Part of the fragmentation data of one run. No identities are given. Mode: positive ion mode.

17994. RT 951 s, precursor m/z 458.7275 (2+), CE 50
strong (>30%): 129.102 228.417
medium (5-30%): 102.054 103.140 110.336 111.491 145.202 159.077 187.071 196.177 205.480 303.353 341.840 365.697

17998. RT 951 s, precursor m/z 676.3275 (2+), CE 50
strong (>30%): 228.418
medium (5-30%): 209.700 354.114 627.560

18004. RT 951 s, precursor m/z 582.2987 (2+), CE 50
strong (>30%): 228.401 228.433 582.301 950.470
medium (5-30%): 143.081 152.081 197.105 286.300 390.711 623.340 683.362 735.451

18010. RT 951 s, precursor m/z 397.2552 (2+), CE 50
strong (>30%): 84.081 110.071 156.077 228.402 228.434
medium (5-30%): 86.097 95.060 108.744 129.101 510.704

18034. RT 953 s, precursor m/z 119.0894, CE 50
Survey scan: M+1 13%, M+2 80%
strong (>30%): 52.041 63.071 72.081 73.084 74.060 91.054

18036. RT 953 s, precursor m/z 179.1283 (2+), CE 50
strong (>30%): 84.081
medium (5-30%): 55.054 56.049 72.081 129.102 130.086 147.113 228.412

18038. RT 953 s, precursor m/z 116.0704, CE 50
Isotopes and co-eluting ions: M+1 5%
strong (>30%): 70.065
medium (5-30%): 116.070

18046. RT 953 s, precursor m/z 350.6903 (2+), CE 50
strong (>30%): 84.081 100.253 100.996 101.729 148.757 228.404 228.433 328.534 329.157 457.213 491.307 542.471 613.031

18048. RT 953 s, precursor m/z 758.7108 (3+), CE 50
strong (>30%): 228.411
medium (5-30%): 812.480 834.005

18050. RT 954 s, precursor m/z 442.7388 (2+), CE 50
strong (>30%): 110.071 129.103 156.077 228.401 228.434 234.238 442.740
medium (5-30%): 107.487 115.316

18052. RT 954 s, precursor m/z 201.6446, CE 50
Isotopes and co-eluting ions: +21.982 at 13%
strong (>30%): 70.065 72.081 84.081
medium (5-30%): 91.099

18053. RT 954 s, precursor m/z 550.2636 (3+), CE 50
strong (>30%): 228.417
medium (5-30%): 156.840 837.269

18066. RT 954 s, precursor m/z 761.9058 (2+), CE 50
strong (>30%): 228.425 761.904
medium (5-30%): 173.823 449.150 482.862 533.788 976.743 1183.601

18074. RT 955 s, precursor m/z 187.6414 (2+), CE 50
strong (>30%): 84.081
medium (5-30%): 72.081 129.102 130.086 147.113
weak (<5%): 56.049 67.054 228.408

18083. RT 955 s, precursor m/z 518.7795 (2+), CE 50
strong (>30%): 129.102 228.425 552.290
medium (5-30%): 133.167 553.273 559.609 883.699

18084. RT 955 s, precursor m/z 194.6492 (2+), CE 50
strong (>30%): 84.081 228.417
medium (5-30%): 51.757 57.314 70.065 86.096 89.557 90.586 151.913 184.109 243.841

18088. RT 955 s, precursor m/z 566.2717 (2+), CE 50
strong (>30%): 129.103 228.418
medium (5-30%): 206.979 228.345 228.465 1012.730

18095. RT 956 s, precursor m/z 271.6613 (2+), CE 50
strong (>30%): 70.065 228.418
medium (5-30%): 77.217 112.087 116.071 127.086 175.118 232.139 415.829
weak (<5%): 84.081 109.518 116.596 134.305 151.940 187.344 220.933 386.206

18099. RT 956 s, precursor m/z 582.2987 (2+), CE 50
strong (>30%): 228.406 228.438
medium (5-30%): 142.915 162.901 185.191 367.238 582.296 885.131

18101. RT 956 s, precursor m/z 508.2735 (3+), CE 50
strong (>30%): 228.404 228.435
medium (5-30%): 206.736 211.470 550.158 1385.188

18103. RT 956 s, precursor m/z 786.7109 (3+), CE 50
strong (>30%): 228.418
medium (5-30%): 177.100 341.009

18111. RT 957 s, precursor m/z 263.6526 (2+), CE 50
strong (>30%): 70.065 84.044 84.081 86.096 110.071
medium (5-30%): 56.049 60.421 61.667 69.070 80.075 102.055 117.348 118.971 120.081 124.218 130.049 148.061 161.550 166.061 176.118 228.404 228.429 231.124 249.136

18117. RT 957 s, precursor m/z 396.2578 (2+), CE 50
strong (>30%): 84.081 151.085 169.094 228.405 228.436 268.163 396.259
medium (5-30%): 747.100

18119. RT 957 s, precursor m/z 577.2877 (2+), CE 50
strong (>30%): 228.403 228.436
medium (5-30%): 164.658 187.109 228.059 236.593 258.382 317.043 577.283 579.095

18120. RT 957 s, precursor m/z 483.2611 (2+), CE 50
strong (>30%): 228.398 228.431
medium (5-30%): 129.103 141.298 442.121 453.255 464.361 481.253

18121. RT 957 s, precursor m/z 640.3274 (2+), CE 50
strong (>30%): 228.417
medium (5-30%): 187.111 227.437 382.304 390.791 640.336 685.196 841.369 1054.054

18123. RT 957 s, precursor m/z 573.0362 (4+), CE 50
strong (>30%): 228.374 228.426
medium (5-30%): 311.224 557.036 945.331 1778.636 1936.468 2156.341

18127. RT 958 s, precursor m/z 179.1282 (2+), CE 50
strong (>30%): 84.081
medium (5-30%): 72.081 129.102 130.086 147.113
weak (<5%): 56.049

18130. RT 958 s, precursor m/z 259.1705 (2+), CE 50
strong (>30%): 84.081
medium (5-30%): 56.049 84.044 86.096 129.103 228.419
weak (<5%): 69.070 102.055 130.050 148.060 413.542

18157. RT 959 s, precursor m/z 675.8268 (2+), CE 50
strong (>30%): 228.405 228.436
medium (5-30%): 232.715 288.393 403.991 551.943

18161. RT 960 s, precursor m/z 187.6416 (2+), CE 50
strong (>30%): 84.081
medium (5-30%): 72.081 129.102 130.086 147.113
weak (<5%): 56.049 67.054

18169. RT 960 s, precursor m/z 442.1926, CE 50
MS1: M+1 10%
strong (>30%): 70.065 84.081 86.060 110.072 110.097 156.077 160.193

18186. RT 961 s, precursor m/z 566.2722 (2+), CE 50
strong (>30%): 129.103 228.401 228.434
medium (5-30%): 275.097 493.922 808.437 1066.742

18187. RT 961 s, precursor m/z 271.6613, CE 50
strong (>30%): 70.065 228.424
medium (5-30%): 132.707 190.858 222.647 229.441

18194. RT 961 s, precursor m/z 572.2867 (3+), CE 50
strong (>30%): 228.380 228.432 228.451 228.488
medium (5-30%): 265.171 1464.082 1488.717

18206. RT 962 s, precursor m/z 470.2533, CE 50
strong (>30%): 70.065
medium (5-30%): 66.951 73.011 365.355

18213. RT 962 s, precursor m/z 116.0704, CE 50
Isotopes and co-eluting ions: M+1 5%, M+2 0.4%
strong (>30%): 70.065
medium (5-30%): 116.070

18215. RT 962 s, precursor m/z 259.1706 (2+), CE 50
strong (>30%): 84.081
medium (5-30%): 84.044 86.096 102.055 129.102
weak (<5%): 56.049 130.050 148.060

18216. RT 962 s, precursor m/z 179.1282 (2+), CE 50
strong (>30%): 84.081
medium (5-30%): 72.081 129.102 130.086 147.112
weak (<5%): 55.054 56.049 67.054

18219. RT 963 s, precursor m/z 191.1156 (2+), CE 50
strong (>30%): 70.065 228.417
medium (5-30%): 84.081 110.071 115.466 140.697 156.077 243.174 313.423 338.430

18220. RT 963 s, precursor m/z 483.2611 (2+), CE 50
strong (>30%): 129.102 228.417 481.253
medium (5-30%): 103.063 110.333 123.456 255.520 263.054 395.593 398.290 769.484

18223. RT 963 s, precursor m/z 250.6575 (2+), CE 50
strong (>30%): 84.081
medium (5-30%): 84.044 86.096 102.055 110.071 129.102 178.134
weak (<5%): 56.049 82.052 130.050 223.155 228.404

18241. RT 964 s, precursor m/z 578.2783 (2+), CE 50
strong (>30%): 127.087 228.407 578.281
medium (5-30%): 139.789 195.512 202.925 223.130 237.630 399.238 413.084 603.906 872.604 984.429 1119.116

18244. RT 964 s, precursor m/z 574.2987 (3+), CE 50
strong (>30%): 228.401 228.431 249.523 797.363
medium (5-30%): 365.094

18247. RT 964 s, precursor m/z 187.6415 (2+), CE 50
strong (>30%): 84.081
medium (5-30%): 72.081 129.102 130.086 147.113
weak (<5%): 56.050 67.054 70.065

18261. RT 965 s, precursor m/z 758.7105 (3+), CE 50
strong (>30%): 228.404 228.436
medium (5-30%): 556.618 1117.052

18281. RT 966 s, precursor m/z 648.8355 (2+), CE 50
strong (>30%): 228.369 228.428 228.447
medium (5-30%): 153.167 162.901 208.133 345.106

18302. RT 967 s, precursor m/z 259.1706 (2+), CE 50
strong (>30%): 84.081
medium (5-30%): 84.044 86.096 102.055 129.102
weak (<5%): 56.049 130.050 148.060 228.426

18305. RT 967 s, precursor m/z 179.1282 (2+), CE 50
strong (>30%): 84.081
medium (5-30%): 56.049 64.596 72.081 77.198 103.908 130.086 147.113 186.229 228.397 228.428
weak (<5%): 59.465 61.423 66.837 97.048 139.130 158.247 230.070

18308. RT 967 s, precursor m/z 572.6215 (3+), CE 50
strong (>30%): 158.093 177.102 194.702 202.985 228.425 280.786 717.286 999.466 1319.656 1532.019

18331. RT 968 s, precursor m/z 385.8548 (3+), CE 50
strong (>30%): 228.427
medium (5-30%): 193.352 666.216

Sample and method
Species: Escherichia coli
Instrument: Thermo Orbitrap Exploris 240
This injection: material: culture supernatant; dose: 4x MIC; time: 0 h; strain: clinical isolate
Dataset: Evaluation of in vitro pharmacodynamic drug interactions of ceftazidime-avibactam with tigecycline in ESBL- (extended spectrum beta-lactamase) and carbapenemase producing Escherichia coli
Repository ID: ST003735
